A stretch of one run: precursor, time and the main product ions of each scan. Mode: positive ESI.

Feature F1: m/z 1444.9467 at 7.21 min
271.949:2 310.305:1 341.293:2 464.276:1 464.308:1 482.318:73 483.233:2 483.320:27 484.331:3 485.328:1 963.378:1 963.629:100 964.633:44 965.641:15 966.626:4 1008.607:1 1444.947:2

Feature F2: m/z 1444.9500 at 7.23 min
341.246:1 341.308:3 464.294:4 465.309:1 480.242:1 482.322:100 483.324:27 484.324:5 484.387:1 524.307:1 524.377:3 525.374:3 526.362:1 764.523:1 961.656:1 963.637:15 964.538:1 964.641:9 965.659:4

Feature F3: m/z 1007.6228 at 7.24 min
184.072:85 185.075:6 186.078:1 341.266:1 341.304:11 342.304:1 464.312:3 465.313:2 482.322:15 483.324:6 484.318:1 505.298:1 506.361:3 524.367:100 525.371:27 526.290:4 526.367:4 527.289:2 527.372:1

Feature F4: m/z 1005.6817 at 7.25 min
104.105:2 184.071:100 185.077:5 186.082:1 341.296:5 464.309:3 482.317:10 483.326:2 506.346:3 524.365:96 525.369:28 526.372:4 527.371:1 546.328:2

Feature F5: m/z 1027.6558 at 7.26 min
184.070:25 219.169:5 306.211:7 379.163:5 408.242:5 487.258:9 504.292:8 524.361:19 525.355:11 546.347:100 547.349:32 548.288:14 548.350:21 601.291:6 992.168:5

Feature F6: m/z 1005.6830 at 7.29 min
104.108:13 136.071:7 184.025:9 184.069:74 185.072:7 200.130:6 233.156:6 234.121:8 313.154:9 341.299:9 482.321:13 482.362:6 484.336:11 506.345:6 524.359:100 525.374:38 546.357:14 1003.868:6

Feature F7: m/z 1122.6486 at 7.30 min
184.074:57 299.134:4 313.153:52 314.098:4 314.152:6 467.322:4 482.347:4 524.272:7 524.372:100 525.372:18 525.403:14 526.318:14 526.385:6 526.459:4 546.361:5 599.293:8 607.459:5 631.396:4 724.299:4

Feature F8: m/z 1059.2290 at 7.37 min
104.104:11 147.100:3 183.153:3 524.368:100 525.307:3 525.375:25 526.371:10 538.377:3 546.226:4 546.343:26 547.341:3 627.466:3 1047.509:4 1047.602:4 1047.726:47 1048.614:3 1048.729:28 1049.735:15 1050.741:3 1050.795:3

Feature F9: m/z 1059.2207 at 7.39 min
104.106:7 184.071:3 524.294:3 524.366:100 525.370:22 526.378:8 546.350:26 547.352:5 1047.732:59 1048.741:20 1049.755:13 1050.698:3 1050.804:3 1055.664:3

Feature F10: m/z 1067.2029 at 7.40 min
104.109:14 485.260:3 524.364:42 525.369:11 526.376:6 546.264:4 546.351:100 547.353:26 548.311:3 548.352:4 646.382:3

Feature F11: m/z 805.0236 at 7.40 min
104.107:49 127.029:4 184.071:37 215.140:5 319.156:4 487.279:5 525.359:6 538.402:5 546.180:4 546.347:100 547.361:19 548.350:4 805.021:5

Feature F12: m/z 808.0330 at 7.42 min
104.084:4 104.105:30 105.111:3 119.088:3 184.071:64 185.077:7 297.142:4 443.208:3 487.270:4 488.286:7 524.347:9 524.382:4 525.371:3 546.354:100 547.352:20 548.334:6 665.062:4 722.423:4

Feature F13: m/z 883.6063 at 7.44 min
86.095:3 104.107:38 133.085:2 139.115:2 151.080:2 173.131:1 184.070:3 185.126:2 247.099:2 267.256:1 311.095:2 342.305:2 383.250:2 431.360:2 487.280:19 488.285:3 524.366:5 546.351:100 547.352:38 548.359:5 743.395:2

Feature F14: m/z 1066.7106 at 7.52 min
112.124:3 120.080:2 136.079:10 160.032:2 165.089:100 166.091:11 167.090:2 182.080:61 183.083:8 205.112:2 217.076:2 223.095:2 245.227:4 263.235:4 263.275:2 277.218:3 282.219:2 300.194:2 341.125:8 349.276:2 398.298:3 426.297:2 429.367:69 430.371:16 431.380:4 444.224:4 444.311:61 445.311:23 446.221:2 446.314:5 550.380:3 571.436:2 572.367:3 587.389:3 605.400:5 967.211:2

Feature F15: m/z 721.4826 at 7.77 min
177.047:5 182.072:4 184.047:4 184.071:21 185.082:4 197.129:3 227.997:4 302.291:3 319.222:4 321.243:7 337.231:26 338.220:5 355.235:5 363.244:14 364.247:4 384.240:3 407.241:55 408.240:14 409.245:6 442.289:3 539.988:3 721.485:100

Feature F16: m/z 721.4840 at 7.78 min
145.019:3 182.083:3 184.072:15 185.045:5 186.073:4 228.156:4 233.180:3 253.100:3 261.160:3 285.129:3 321.224:3 337.131:3 337.229:26 338.242:5 345.277:4 346.236:3 363.244:10 364.252:4 364.292:3 383.237:3 407.236:40 408.236:11 423.223:4 431.237:3 465.268:3 600.137:3 721.487:100

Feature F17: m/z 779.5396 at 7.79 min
126.021:3 129.098:4 184.033:6 184.072:76 187.111:4 293.211:4 357.225:4 401.261:100 402.270:27 403.250:6 464.296:4 703.396:4 712.353:5

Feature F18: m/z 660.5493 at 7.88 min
95.088:1 129.095:1 133.095:2 135.112:2 153.094:1 159.107:1 164.124:1 169.125:1 177.091:1 207.112:2 239.175:1 277.204:2 319.119:1 323.189:1 335.249:13 336.247:5 337.261:3 347.241:2 348.282:100 349.142:1 349.290:24 350.290:3 373.141:1 380.233:2 384.234:2 385.214:1 435.226:1

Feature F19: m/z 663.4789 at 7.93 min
137.131:5 189.137:5 195.137:5 210.188:9 250.154:5 251.169:5 277.202:5 291.120:5 317.170:7 321.234:5 332.223:6 335.260:15 337.227:9 349.233:12 350.272:18 365.225:5 446.302:5 485.360:6 502.270:5 509.288:5 663.478:100

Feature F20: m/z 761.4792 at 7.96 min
150.060:2 161.130:2 175.069:2 175.156:2 184.072:92 185.077:7 186.078:4 191.122:2 203.063:2 249.156:2 285.123:2 303.183:2 324.123:2 348.254:2 350.269:4 434.186:2 434.267:36 435.211:2 435.273:8 436.281:3 450.292:3 453.242:2 456.251:3 460.277:2 478.308:2 480.269:2 481.261:3 602.387:3 664.314:2 664.443:3 665.425:3 717.470:2 718.456:4 743.450:2 758.585:3 761.479:100

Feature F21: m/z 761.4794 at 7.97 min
84.073:2 119.086:2 184.071:100 185.074:10 186.071:3 252.042:2 319.194:3 351.233:4 403.274:4 434.228:4 434.264:9 435.257:4 436.268:2 480.237:4 517.357:3 531.224:2 618.416:2 664.430:3 665.411:4 759.578:5 761.474:72

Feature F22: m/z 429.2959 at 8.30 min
79.057:4 91.054:4 95.082:3 103.051:6 105.070:4 109.088:3 120.082:100 121.086:10 122.106:3 131.051:4 142.024:3 149.046:4 163.140:3 164.158:3 166.087:14 167.086:5 175.103:3 188.034:3 190.034:3 326.311:3 429.298:21

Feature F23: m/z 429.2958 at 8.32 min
77.039:5 92.065:5 103.057:9 110.071:5 118.065:5 120.081:100 121.085:14 145.073:5 149.064:11 166.086:16 183.115:6 187.153:6 188.038:5 229.189:5 247.164:5 256.169:6 279.085:5 315.295:4 429.295:15

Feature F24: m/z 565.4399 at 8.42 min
86.099:6 97.097:7 115.074:6 135.113:6 136.068:12 151.111:6 180.143:5 180.177:6 233.121:5 261.210:5 293.204:43 294.216:5 295.219:28 296.236:8 313.192:5 563.281:5 565.444:100

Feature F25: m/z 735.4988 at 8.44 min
81.071:5 172.043:4 184.069:46 218.119:4 253.216:4 280.241:4 351.177:4 351.248:36 352.252:7 363.250:11 365.951:5 366.240:8 407.238:55 408.240:11 451.346:4 735.494:100

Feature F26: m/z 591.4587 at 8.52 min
108.092:1 109.048:1 109.101:1 131.084:1 161.065:1 173.134:1 229.200:1 279.149:1 284.214:1 293.143:1 293.208:27 294.215:2 295.209:1 321.237:23 322.183:1 322.243:8 323.253:2 589.929:1 591.458:100

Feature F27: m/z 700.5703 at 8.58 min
86.102:6 109.100:5 132.098:23 133.088:5 136.117:4 165.124:9 180.113:6 184.072:100 185.077:5 217.198:9 218.203:8 235.207:5 245.237:5 253.224:10 271.225:4 281.248:5 364.242:4 613.409:5

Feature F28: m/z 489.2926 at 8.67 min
89.061:6 97.062:5 103.055:6 115.039:5 120.080:24 139.117:5 148.999:47 149.102:4 166.084:8 177.000:11 189.152:4 193.092:5 199.154:5 223.005:5 223.037:19 224.038:9 246.158:4 266.287:5 285.271:14 341.305:51 342.304:17 343.307:5 381.277:7 381.308:11 430.339:5 489.288:100

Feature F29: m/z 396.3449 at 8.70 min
85.032:6 86.098:100 87.095:5 95.084:8 105.062:5 109.105:14 113.103:5 121.083:4 121.102:13 129.078:5 132.102:61 133.089:8 133.105:8 135.112:8 145.026:4 149.134:6 238.103:5 253.190:5 272.083:5 321.122:5

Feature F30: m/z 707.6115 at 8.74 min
86.097:2 119.084:1 125.002:4 171.106:1 184.072:100 185.076:8 186.075:5 222.146:2 325.304:1 340.188:2 365.299:65 365.950:2 366.300:13 367.259:2 367.288:2 367.320:2 489.284:2 689.441:2 689.518:1

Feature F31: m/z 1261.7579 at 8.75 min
138.054:1 186.073:5 204.085:18 205.086:1 366.138:100 367.140:14 368.144:5 528.186:1 572.520:3 573.542:1

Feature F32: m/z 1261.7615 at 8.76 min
138.052:1 186.073:6 204.085:18 205.088:1 366.137:100 367.140:19 368.143:2 528.186:2 572.524:2 573.522:2

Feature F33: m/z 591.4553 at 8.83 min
95.088:10 122.109:5 181.144:6 259.196:6 281.051:6 291.187:7 293.204:9 295.220:54 296.225:6 297.252:5 319.219:100 320.222:30 321.230:13 393.300:5 395.234:5 589.442:63 591.455:22

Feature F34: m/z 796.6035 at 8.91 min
115.109:2 147.100:5 148.107:3 151.067:2 172.046:5 184.074:17 185.076:3 235.156:2 277.227:2 292.242:3 314.148:3 381.264:6 382.269:3 438.193:6 438.301:100 439.249:4 439.308:28 440.316:7 794.479:3

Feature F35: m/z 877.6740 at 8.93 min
133.108:5 135.110:5 204.081:6 217.200:7 218.207:5 221.140:5 231.200:7 249.168:6 253.205:6 254.217:9 271.227:8 280.236:7 390.094:5 482.302:5 874.384:5 877.673:100

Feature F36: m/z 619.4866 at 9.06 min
104.054:6 125.984:10 189.151:8 191.948:7 202.986:8 209.945:9 227.926:6 229.963:8 275.891:7 292.920:8 321.237:43 322.209:7 322.243:16 331.949:9 335.226:6 337.227:37 338.234:8 339.184:6 353.964:7 357.203:6 393.963:13 413.972:14 415.959:6 435.961:7 475.995:20 477.984:47 478.993:9 496.021:7 539.995:76 541.022:10 558.010:29 617.470:96 619.489:100

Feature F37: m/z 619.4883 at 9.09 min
121.099:14 131.086:9 168.002:10 171.955:8 198.110:11 246.000:9 290.925:11 291.932:15 292.920:13 319.224:9 321.240:23 331.951:10 337.227:13 349.957:11 351.963:16 391.969:11 393.971:11 395.972:10 413.993:11 415.979:17 455.980:21 457.977:21 475.922:13 475.990:31 476.347:9 477.996:39 479.018:9 540.005:100 541.010:11 558.011:37 559.022:9 617.450:11 619.484:46

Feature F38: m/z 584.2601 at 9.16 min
93.065:2 119.086:2 145.098:2 157.101:2 160.077:1 175.145:1 193.092:2 195.112:1 207.138:1 209.126:2 211.150:2 213.101:5 224.107:2 225.100:2 226.111:2 227.114:9 241.097:1 253.097:1 258.101:2 258.118:2 268.117:3 269.103:7 271.097:3 271.145:3 285.118:3 286.128:18 287.110:2 287.131:4 298.133:2 299.137:100 300.137:16 301.137:1 455.320:2 462.188:1 569.250:2 584.266:2

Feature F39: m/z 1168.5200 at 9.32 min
283.291:3 286.119:4 287.134:3 299.135:18 300.135:5 583.247:4 584.152:3 584.258:100 585.193:4 585.269:33 586.265:7 596.427:3

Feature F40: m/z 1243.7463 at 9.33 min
185.158:3 186.074:12 204.084:22 205.092:3 366.137:100 367.143:16 396.374:2 528.189:4 537.501:5 557.152:3 780.551:3 878.662:2

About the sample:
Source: Mus musculus
Mass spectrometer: maXis
Study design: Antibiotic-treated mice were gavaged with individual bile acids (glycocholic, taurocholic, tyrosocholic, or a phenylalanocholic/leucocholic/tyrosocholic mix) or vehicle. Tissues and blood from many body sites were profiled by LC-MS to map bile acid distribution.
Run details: health: healthy; material: ileum; extract: methanol-water (7:3); method: C18 reverse phase, ESI positive, maXis Impact HD; treatment: gavage of Glycocholic acid; background: antibiotic treated (ampicillin, vancomycin, neomycin, metronidazole)
Title: Antibiotic Mice All Tissue
